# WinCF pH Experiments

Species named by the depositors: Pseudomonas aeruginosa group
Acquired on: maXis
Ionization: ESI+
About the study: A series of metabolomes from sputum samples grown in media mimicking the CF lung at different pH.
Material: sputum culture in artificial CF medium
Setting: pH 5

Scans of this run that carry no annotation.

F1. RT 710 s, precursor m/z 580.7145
mz         height
96.1010    10
111.0965   10
123.0079   11
123.1402   10
124.0995   11
125.0536   10
125.0869   10
240.2976   13
254.2805   11
254.3178   86
255.3206   15
256.2923   34
264.3092   18
268.3370   15
282.3532   100
284.3301   12
286.3496   11
311.3417   20
312.3708   9
330.2433   10
356.3386   9
359.2717   10
452.5453   35
520.6533   41
521.6646   15
521.7311   10
562.7240   10
563.6689   24

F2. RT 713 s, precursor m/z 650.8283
mz         height
109.1292   46
115.1221   48
139.1293   48
144.1524   49
200.1724   55
221.9666   46
228.2784   68
256.0941   59
264.7498   46
268.9165   47
300.3753   53
329.2566   50
335.2105   45
466.6676   54
467.6699   57
480.6898   46
483.6671   45
492.6984   54
494.7016   48
496.6826   45
510.7115   51
525.7269   63
589.7239   50
647.8067   50
648.7559   100
648.7955   54
648.9100   55
650.8322   79

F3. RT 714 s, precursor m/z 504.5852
mz         height
124.1064   15
127.0968   6
148.1353   8
162.0655   7
166.1170   9
207.2365   10
225.1239   7
252.2669   6
253.1296   7
253.2688   6
254.3076   6
288.1946   6
291.0500   8
301.2169   7
308.3454   6
357.2610   5
359.3043   8
433.3748   5
459.3877   7
460.3213   6
462.4051   7
501.5088   7
501.5925   39
501.6613   10
502.3395   6
502.3873   6
502.5903   17
504.5846   100

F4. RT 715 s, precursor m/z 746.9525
mz         height
133.1030   31
184.0993   64
185.1050   51
229.1837   33
267.3123   25
337.3278   25
397.4199   25
426.7128   23
452.5533   26
464.8021   29
467.6904   34
532.8042   26
538.6848   35
579.4500   32
589.6925   29
603.6288   24
605.6443   41
606.6559   34
607.6249   28
617.6488   24
644.7020   31
660.0615   26
688.7191   26
705.7032   27
737.2701   27
743.6967   23
744.9397   100
746.9556   51

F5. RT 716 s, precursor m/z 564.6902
mz         height
236.2675   4
252.3024   16
254.3175   6
264.3047   100
265.3087   19
268.3339   5
282.3185   20
282.3538   20
283.3150   6
284.3326   13
292.3384   6
293.3434   3
562.6707   5

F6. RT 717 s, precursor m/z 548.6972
mz         height
95.1144    32
96.1331    31
97.1063    35
97.1220    26
110.1015   33
112.1469   27
123.1493   29
135.1532   31
139.1718   31
153.1739   27
177.1656   25
229.2712   39
240.1965   34
251.2247   26
296.1376   28
322.3959   25
365.7997   30
450.4012   26
464.6644   27
492.6895   100
493.6792   31
510.7050   68
530.6765   26
532.5834   30
532.9047   25
545.6940   44
545.7272   28
546.6884   43

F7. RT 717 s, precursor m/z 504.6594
mz         height
97.1083    7
121.1003   8
123.1281   9
124.1250   8
133.1269   7
144.1527   8
145.1426   9
181.2027   7
205.0743   8
208.9416   7
212.1523   8
242.1756   7
282.3366   7
291.1636   8
293.2927   10
307.2600   10
327.1899   7
357.2679   8
391.4482   9
405.8370   10
446.2590   8
459.4630   7
466.6790   12
501.6657   13
501.9658   9
502.5094   7
502.6651   22
504.6585   100

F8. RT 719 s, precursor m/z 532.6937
mz         height
121.1050   27
123.1505   24
124.1196   55
133.1233   41
150.1287   35
150.1579   32
155.1887   26
166.1496   23
173.0227   30
178.1677   27
222.1335   23
260.3186   25
289.3556   30
346.3727   30
349.3614   23
357.3928   29
373.2952   42
469.2362   24
479.1851   25
493.4203   24
518.2031   27
529.5289   26
529.6513   45
529.7013   100
530.5714   30
530.7072   67
531.0352   23
532.6982   49

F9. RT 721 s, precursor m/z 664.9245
mz         height
98.9512    11
125.1016   11
132.1339   13
166.1573   16
180.1107   12
201.2132   13
211.2682   12
229.2032   15
241.2557   14
247.3087   14
251.1914   14
262.3279   13
291.3144   15
329.3420   13
466.6748   15
481.6964   11
482.6767   15
510.7077   100
511.5144   11
511.7134   40
520.7238   12
532.7744   11
538.7463   38
538.8167   11
630.8093   14
661.4949   11
662.9431   78
663.0912   14

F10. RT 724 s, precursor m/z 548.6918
mz         height
107.1149   16
109.1325   20
121.1337   23
177.1850   17
193.0625   17
193.1647   16
214.1995   19
221.0180   17
239.1876   21
242.8450   20
261.2946   16
271.1948   19
283.3560   44
299.2802   18
308.3766   17
309.2116   16
412.4400   20
463.7127   16
464.6506   16
472.4529   19
492.6852   100
492.7563   20
493.6924   16
510.7042   54
511.7053   19
543.7716   18
545.5682   17
545.6707   31

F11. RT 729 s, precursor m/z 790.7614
mz         height
124.1228   12
131.1365   15
162.0967   13
164.0542   44
179.2330   10
184.1252   100
185.1308   20
199.0774   10
346.9493   13
466.6719   25
467.6674   14
480.6914   15
482.6684   11
510.7080   32
510.7747   10
511.7117   16
512.3306   14
522.7512   11
539.7580   10
589.7060   10
649.7089   25
650.7059   15
650.7769   11
651.7104   15
747.7045   16
748.7278   15
788.7132   15
790.7600   20

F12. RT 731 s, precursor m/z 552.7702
mz         height
58.0767    8
109.1345   9
112.1478   9
141.0556   7
182.0240   8
206.9937   10
229.0323   9
288.0904   8
464.6524   28
464.7107   8
464.7474   8
469.1829   9
482.6794   9
492.6955   21
493.7064   19
494.7534   9
496.6998   10
510.7076   43
511.7191   23
517.7038   12
520.7373   7
521.7400   10
535.7133   9
536.6607   8
550.7895   100
550.8387   23
552.7680   29

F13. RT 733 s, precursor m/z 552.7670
mz         height
98.1242    11
133.1527   11
151.1954   9
240.8605   12
385.3729   9
409.7292   10
461.4660   10
464.6555   45
465.6509   14
482.6655   11
486.3982   12
492.6943   41
493.6973   46
504.6978   11
507.7127   10
510.7097   63
512.8099   11
515.6954   11
520.7278   28
533.7014   10
534.7147   12
535.7327   11
548.9285   10
550.6335   10
550.7855   100
552.7668   49

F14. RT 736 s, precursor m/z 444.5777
mz         height
124.1171   71
139.0743   89
163.1928   97
166.1394   74
167.1326   72
174.9900   74
176.1121   82
183.1134   69
187.1961   63
205.1946   68
235.0576   55
247.2424   88
263.2617   74
277.2954   75
297.0179   82
308.2719   58
322.2462   97
337.3588   68
400.3843   75
401.4193   49
401.4600   100
403.4613   75

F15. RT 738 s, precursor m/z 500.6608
mz         height
108.1304   14
133.1412   11
137.1781   15
147.1563   13
149.0216   10
168.1662   11
203.1962   10
219.2675   11
241.1489   12
265.2158   9
305.2727   9
307.8137   12
329.9604   10
352.8914   10
363.3882   10
371.3484   14
375.4206   14
387.9739   10
456.4073   10
457.4485   11
479.6838   25
481.6863   19
496.4698   17
497.6967   54
497.7715   12
497.8751   10
498.6908   64
500.6583   100

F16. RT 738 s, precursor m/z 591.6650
mz         height
109.1335   19
124.1205   12
125.1681   15
152.1249   13
235.1087   11
262.3222   38
267.0974   16
267.1917   14
297.3429   16
304.3464   17
313.3535   13
319.3933   17
334.4070   23
343.4104   13
388.4171   13
397.3823   11
460.2599   12
466.7057   12
490.5699   14
492.6903   11
535.5234   13
538.8919   12
588.6943   20
589.4688   15
589.5943   15
589.7025   13
589.7629   17
591.6686   100

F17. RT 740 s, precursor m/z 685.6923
mz         height
94.0931    12
121.1371   11
138.1693   13
177.2099   12
223.9046   11
269.2096   10
286.0323   10
307.3565   15
360.1282   12
362.3766   10
407.4713   11
494.7032   12
510.7098   13
512.7382   12
515.6144   12
520.7264   12
521.7287   11
565.1824   10
594.8323   11
615.7269   12
617.6891   100
618.6876   52
619.6920   17
620.0758   15
682.7925   40
683.6433   18
683.8278   11
683.9253   11

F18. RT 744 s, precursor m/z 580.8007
mz         height
111.1233   21
115.1025   24
135.1548   18
251.9834   20
299.1716   20
322.3407   18
374.3264   28
375.4311   18
387.1548   17
464.3359   20
464.6527   37
478.6723   26
492.6905   100
493.6931   45
508.6579   18
510.6058   22
518.7197   43
520.7278   71
521.7427   34
526.7106   25
531.5489   18
539.7369   43
562.7432   74
577.4703   18
577.7249   21
578.7299   18
578.7905   22
580.7947   35

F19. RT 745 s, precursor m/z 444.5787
mz         height
95.1096    100
109.1387   57
110.1004   78
117.0899   41
118.1139   75
124.1194   39
135.0409   53
149.1249   86
154.9813   33
161.1750   57
172.1926   99
195.2343   35
232.1377   48
247.0831   47
261.2561   37
271.2112   43
306.2542   59
307.1944   76
310.2159   52
315.2752   60
343.3116   35
343.3411   47
360.6884   46
387.3213   49
401.3757   54
401.4115   31
441.4379   36

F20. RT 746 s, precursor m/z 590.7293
mz         height
113.9382   10
123.1225   19
124.1192   20
125.1169   12
128.1427   13
132.1434   16
179.1780   15
206.2070   18
219.1541   14
225.1650   13
261.2239   14
299.0843   14
306.3656   13
315.3211   17
321.3904   11
333.3650   16
351.9296   12
374.3900   19
417.7991   18
419.4629   11
460.5075   14
465.3305   13
511.7028   11
511.8081   11
588.5808   11
588.6964   14
588.7753   12
590.7350   100

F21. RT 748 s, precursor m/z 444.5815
mz         height
124.1202   100
132.1396   42
136.1298   55
162.0936   38
175.0465   34
187.0506   44
191.1212   28
207.1916   49
316.2382   32
345.3650   20
352.2042   37
377.3604   36
385.3816   29
388.3496   38
392.4427   38
397.4210   38
399.4409   46
407.8688   39
420.0969   31
425.3823   28
442.4497   39

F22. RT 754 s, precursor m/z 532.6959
mz         height
95.1126    17
102.9052   21
121.1355   17
124.1141   17
135.0563   14
176.1168   14
201.2180   20
218.1686   18
229.1872   18
244.9528   17
250.2931   18
264.1849   18
284.0532   18
290.8383   15
297.2440   20
313.3717   19
335.4081   19
369.4519   19
403.2183   21
406.4745   23
412.4607   18
461.7847   14
516.7009   13
523.7476   14
529.6013   13
529.7068   15
530.6845   16
532.6968   100

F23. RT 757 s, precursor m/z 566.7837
mz         height
133.1333   16
144.1163   19
151.9676   20
168.1762   21
178.1108   19
185.9075   24
231.0498   17
254.3150   19
284.9303   17
291.2981   21
300.3737   17
328.4088   19
430.4982   18
466.6645   25
478.6664   41
492.6870   27
506.7125   21
506.9650   22
510.7049   45
511.7081   28
520.7226   39
521.7329   24
537.5756   22
548.7496   17
550.7084   23
563.7498   20
564.7670   36
566.7830   100

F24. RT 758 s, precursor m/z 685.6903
mz         height
124.1197   13
147.1580   13
152.0921   15
161.1830   16
166.1476   12
191.2331   13
210.1718   16
269.0912   11
291.3142   12
306.3629   17
361.3730   11
386.3799   13
403.3228   11
481.6904   15
491.5360   11
494.7024   19
495.7102   12
510.6997   12
521.7750   12
551.7623   13
592.6793   16
598.7886   13
617.6896   100
618.6957   50
619.6841   19
669.7086   12
682.8922   17
684.1296   11

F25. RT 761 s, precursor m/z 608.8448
mz         height
100.1133   16
123.1528   14
196.8431   20
273.2322   14
275.7619   18
295.0210   18
313.3634   32
355.1791   16
421.2253   15
466.6624   15
493.6891   15
495.7023   14
506.7093   16
510.7091   21
512.7239   18
518.7242   22
520.7290   100
521.7345   31
533.0673   18
538.7383   21
539.7452   14
590.7855   21
592.7459   15
592.8019   18
605.7574   23
606.8541   18
608.8444   32

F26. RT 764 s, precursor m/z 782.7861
mz         height
119.0145   10
147.0215   27
159.0042   8
176.2073   8
184.1233   100
207.1817   8
313.3578   10
482.6610   16
494.7036   13
494.7623   8
495.7152   12
497.6808   8
504.5746   9
511.7025   15
524.7936   9
579.6915   8
591.6748   9
597.6525   14
598.7142   8
599.6697   13
599.7411   10
721.6829   15
722.6787   9
723.6876   14
723.8179   8
780.7709   20
781.0449   16
782.7787   16

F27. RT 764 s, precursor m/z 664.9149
mz         height
95.1112    14
109.1284   12
123.1468   12
132.0497   13
133.1217   29
165.1519   17
167.9408   14
209.1753   16
245.2615   15
254.3104   11
255.9840   14
262.3241   12
384.3066   17
385.3753   13
465.9375   14
482.6653   25
487.7252   12
510.7004   100
511.7049   25
522.7336   12
537.7525   14
551.4623   12
593.7675   12
602.7538   13
626.7493   12
627.7894   11
662.8038   23
662.9393   19

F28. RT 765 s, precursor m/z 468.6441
mz         height
135.0388   4
135.1613   4
137.1680   4
165.2032   4
178.8139   4
182.9126   4
184.1246   4
195.1651   3
215.0037   4
227.2838   4
263.3106   3
331.7231   5
343.1942   4
363.2951   4
384.4006   3
392.8977   4
449.4318   4
466.3458   5
466.6651   100

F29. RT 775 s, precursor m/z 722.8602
mz         height
104.1402   16
109.1306   15
123.1558   16
133.1258   17
158.1058   16
164.0502   16
184.1249   26
184.1562   20
190.1540   19
224.2131   17
265.3309   16
292.2988   16
332.2521   22
335.0229   17
379.3501   16
401.4799   17
466.4748   15
494.7062   27
494.7718   22
496.7050   19
510.6971   27
577.6868   60
578.6879   33
657.5598   17
719.0128   63
720.0178   82
721.0326   17
722.8590   100

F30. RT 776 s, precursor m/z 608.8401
mz         height
127.1439   29
142.1374   37
148.1223   35
167.1002   29
261.0198   30
275.0768   29
279.2738   39
282.9371   36
316.3935   36
329.2993   31
362.3008   32
398.2415   32
480.6540   32
482.6620   47
483.6750   56
492.6818   48
494.6972   47
496.6905   32
510.6962   30
520.7313   100
538.7474   33
543.9696   37
591.7866   32
605.7611   90
605.8068   29
605.8459   30
606.7518   39
608.8404   80

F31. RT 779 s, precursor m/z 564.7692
mz         height
95.8818    22
123.9456   19
124.9747   23
133.1268   20
217.1710   20
245.1298   19
258.8859   19
280.2891   19
286.3291   21
321.2544   25
327.2976   24
402.3040   22
419.4220   28
464.6509   21
478.7224   20
492.6920   38
504.6730   20
506.7007   45
510.7038   75
511.7160   29
520.7309   100
521.7319   21
522.7462   25
528.8962   28
561.5225   18
562.5924   34
562.7455   83

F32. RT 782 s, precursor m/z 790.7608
mz         height
120.9993   19
121.0191   7
164.0539   64
184.1249   100
185.1271   24
221.1823   6
253.2911   8
341.4128   7
474.2125   7
482.7143   7
483.6757   7
494.7044   30
495.7171   19
496.7090   6
510.7061   12
511.6984   9
536.7238   11
539.7423   6
649.7029   26
650.7073   12
651.7106   8
747.2120   6
747.7104   16
749.7303   9
788.0189   8
788.7703   8
788.8268   13
790.7575   43

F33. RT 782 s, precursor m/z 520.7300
mz         height
147.0357   6
150.1036   6
152.1615   6
200.1358   7
227.1533   7
253.2987   5
256.2340   5
275.3048   5
280.3454   5
317.3389   5
327.3293   5
330.2457   8
375.7172   5
412.7864   5
427.4723   5
440.6687   6
464.6534   17
482.6711   10
506.7056   8
507.6822   6
517.6808   5
518.5807   7
518.7142   20
518.7908   6
520.7304   100

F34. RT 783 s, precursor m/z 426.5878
mz         height
111.0754   64
127.1082   82
137.1339   82
188.1754   98
205.0425   68
209.1825   74
215.1828   67
221.1823   77
229.1322   82
237.2103   62
245.1231   85
260.7858   74
263.2670   67
301.2151   86
305.3664   59
313.2967   67
357.2520   76
359.3142   74
360.3249   65
361.2047   76
366.3694   65
367.1727   71
380.1852   100
381.3103   73
424.4564   77

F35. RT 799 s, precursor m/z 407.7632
mz         height
184.0713   48
185.0346   39
189.0052   22
210.0669   18
213.9532   18
214.9251   20
247.1083   19
264.2694   32
285.1383   19
295.1975   22
311.1872   18
313.2063   45
313.2709   18
314.2083   23
319.1903   20
329.2034   33
331.2169   35
332.2166   24
333.1446   19
333.1689   50
335.1644   100
335.2108   18
336.1703   27
337.2021   30
340.2252   19
343.1972   23
353.1809   23
357.2517   20

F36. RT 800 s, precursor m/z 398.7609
mz         height
124.9976   6
159.0426   3
162.9466   4
181.0231   7
184.0710   4
214.9204   4
250.9357   4
271.1460   3
275.9257   3
293.1997   4
295.1996   6
313.2037   8
318.9819   3
319.1928   45
319.2589   3
320.1988   12
321.2089   7
331.2144   11
332.2193   11
335.8062   4
337.2030   100
338.2057   31
339.2160   16
340.2258   4
354.7084   3
355.2141   14
356.2179   3
357.2300   8

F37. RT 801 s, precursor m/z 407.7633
mz         height
109.1042   8
137.1309   8
144.9547   8
163.0131   9
184.0701   13
255.0611   10
255.9985   10
264.2666   11
284.1230   8
293.1725   9
295.2004   9
303.9122   8
311.1888   9
313.2083   22
314.2563   8
329.1780   9
331.2108   18
333.1497   15
335.1653   100
336.1719   13
343.1889   11
352.1574   8
353.1735   13
354.1695   8
355.1871   17
362.2771   8
382.6541   10
383.8722   8

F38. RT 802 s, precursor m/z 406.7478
mz         height
109.1012   13
143.9990   13
163.0171   24
184.0712   23
211.9638   13
213.9557   16
216.8918   14
227.9879   16
265.9271   20
266.2563   15
269.9847   13
309.1462   21
313.2080   28
329.1841   19
330.0366   14
333.1511   24
334.1710   16
335.1677   100
335.4094   20
336.1270   14
336.1670   19
337.1894   21
345.1631   14
353.1733   21
354.1751   18
357.2363   15
364.8736   13
386.3025   13

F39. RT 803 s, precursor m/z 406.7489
mz         height
123.1170   18
124.9189   20
132.9809   18
155.0001   21
163.0130   18
171.0329   18
188.8204   19
232.9285   19
241.2901   20
264.2679   34
272.8768   20
295.1993   22
302.8323   26
313.2059   26
322.8888   18
333.1537   26
335.1641   100
338.8499   20
341.1974   21
344.0122   18
346.8237   18
347.1855   23
349.1933   18
355.1870   23
355.8328   19
359.2420   19
363.2189   28
388.8531   21

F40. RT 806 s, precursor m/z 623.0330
mz         height
204.0372   22
223.9568   29
242.0376   21
245.9749   19
268.9568   20
271.2273   19
288.9232   20
302.9530   20
353.9562   20
354.0385   29
393.9862   19
433.7887   25
435.8613   20
443.8951   20
450.8619   28
460.3535   19
478.9933   21
504.7017   22
509.8594   26
540.0063   35
540.1080   22
541.9991   21
546.1954   22
553.7427   21
558.0217   36
559.9627   21
614.2107   22
623.0331   100

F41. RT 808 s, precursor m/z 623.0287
mz         height
205.1090   18
214.9143   22
247.9273   17
258.8401   19
287.9398   22
289.9377   17
307.8860   21
339.2024   17
339.2830   24
348.1831   19
351.9694   17
400.3802   22
402.7982   18
404.0359   23
433.3044   20
450.1531   19
455.9879   21
470.3834   23
475.8400   17
477.9831   34
486.9089   17
504.3311   18
508.8365   18
517.8712   19
540.0045   49
540.9999   30
620.9636   16
623.0256   100
